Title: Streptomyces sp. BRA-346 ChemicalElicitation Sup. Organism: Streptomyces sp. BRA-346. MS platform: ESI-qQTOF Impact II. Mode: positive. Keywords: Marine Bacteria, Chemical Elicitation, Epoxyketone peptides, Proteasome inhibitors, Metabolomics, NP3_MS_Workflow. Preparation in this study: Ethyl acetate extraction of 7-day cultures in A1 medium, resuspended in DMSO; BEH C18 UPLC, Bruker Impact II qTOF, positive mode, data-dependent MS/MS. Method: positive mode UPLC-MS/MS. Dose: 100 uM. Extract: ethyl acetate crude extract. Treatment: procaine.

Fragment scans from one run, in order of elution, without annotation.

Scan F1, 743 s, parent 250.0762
57.0712 [0.08]
116.0537 [1.00]
117.0562 [0.04]
118.0501 [0.04]
172.1154 [0.71]
173.1194 [0.06]
204.0877 [0.05]
250.0744 [0.50]

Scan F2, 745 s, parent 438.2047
81.0698 [0.04]
83.0870 [0.03]
95.0870 [0.03]
107.0619 [0.29]
108.0691 [0.20]
109.0742 [0.03]
109.1017 [0.05]
119.0617 [0.16]
119.0863 [0.03]
130.0695 [0.03]
132.0707 [0.03]
145.0766 [0.03]
147.0917 [0.25]
149.0988 [0.03]
159.1170 [0.04]
172.1161 [0.06]
189.1395 [0.71]
190.1465 [0.49]
191.1489 [0.04]
201.1399 [0.12]
229.1710 [0.09]
239.1494 [0.09]
271.2174 [0.93]
272.2249 [1.00]
273.2287 [0.17]
303.1904 [0.04]
356.1290 [0.03]
438.2036 [0.33]

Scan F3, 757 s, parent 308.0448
57.0709 [0.03]
86.0068 [0.05]
88.0236 [0.03]
116.0537 [0.03]
121.9138 [0.03]
126.1289 [0.03]
126.9284 [0.03]
139.9235 [0.10]
141.9222 [0.03]
148.0256 [0.03]
162.0416 [0.04]
166.0290 [0.03]
170.1000 [0.04]
172.1281 [0.04]
180.0474 [0.03]
194.9791 [0.02]
204.0881 [0.43]
234.0374 [0.06]
242.9821 [0.07]
255.9899 [0.04]
284.0232 [0.03]
285.0287 [1.00]
286.0311 [0.10]
287.0272 [0.26]
295.0218 [0.03]

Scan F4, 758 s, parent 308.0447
55.0556 [0.04]
57.0704 [0.10]
116.0555 [0.04]
124.9128 [0.03]
126.1288 [0.03]
138.1289 [0.04]
139.9256 [0.08]
142.0726 [0.03]
148.0265 [0.04]
153.9385 [0.05]
166.0292 [0.04]
170.1018 [0.10]
180.0449 [0.07]
194.9759 [0.03]
204.0882 [0.42]
236.0188 [0.04]
242.9840 [0.10]
255.9887 [0.09]
285.0280 [1.00]
286.0324 [0.05]
287.0252 [0.34]

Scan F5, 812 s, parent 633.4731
155.0693 [0.04]
198.9584 [0.03]
200.1024 [0.04]
211.0948 [0.12]
633.4697 [1.00]

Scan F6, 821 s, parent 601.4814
321.2408 [0.08]
322.2434 [0.01]
599.4280 [0.14]
601.4797 [1.00]

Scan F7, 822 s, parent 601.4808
321.2408 [0.09]
339.2481 [0.01]
599.4289 [0.24]
601.4794 [1.00]

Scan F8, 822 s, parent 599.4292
321.2417 [0.03]
599.4293 [1.00]

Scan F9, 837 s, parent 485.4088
83.0858 [0.05]
229.1700 [0.03]
485.4078 [1.00]

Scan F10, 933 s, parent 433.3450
156.9553 [0.06]
433.3444 [1.00]

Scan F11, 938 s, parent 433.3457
433.3448 [1.00]

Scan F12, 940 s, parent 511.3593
101.0034 [1.00]
156.9533 [0.04]
433.3461 [0.71]
434.3478 [0.19]
451.3526 [0.05]

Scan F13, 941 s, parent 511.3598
101.0037 [0.98]
433.3445 [1.00]
434.3499 [0.21]
451.3542 [0.06]
452.3655 [0.05]

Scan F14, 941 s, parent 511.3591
101.0042 [0.84]
103.0009 [0.05]
433.3455 [1.00]
434.3490 [0.21]

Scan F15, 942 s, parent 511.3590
101.0037 [1.00]
102.9978 [0.04]
433.3451 [0.91]
434.3479 [0.16]
451.3536 [0.07]
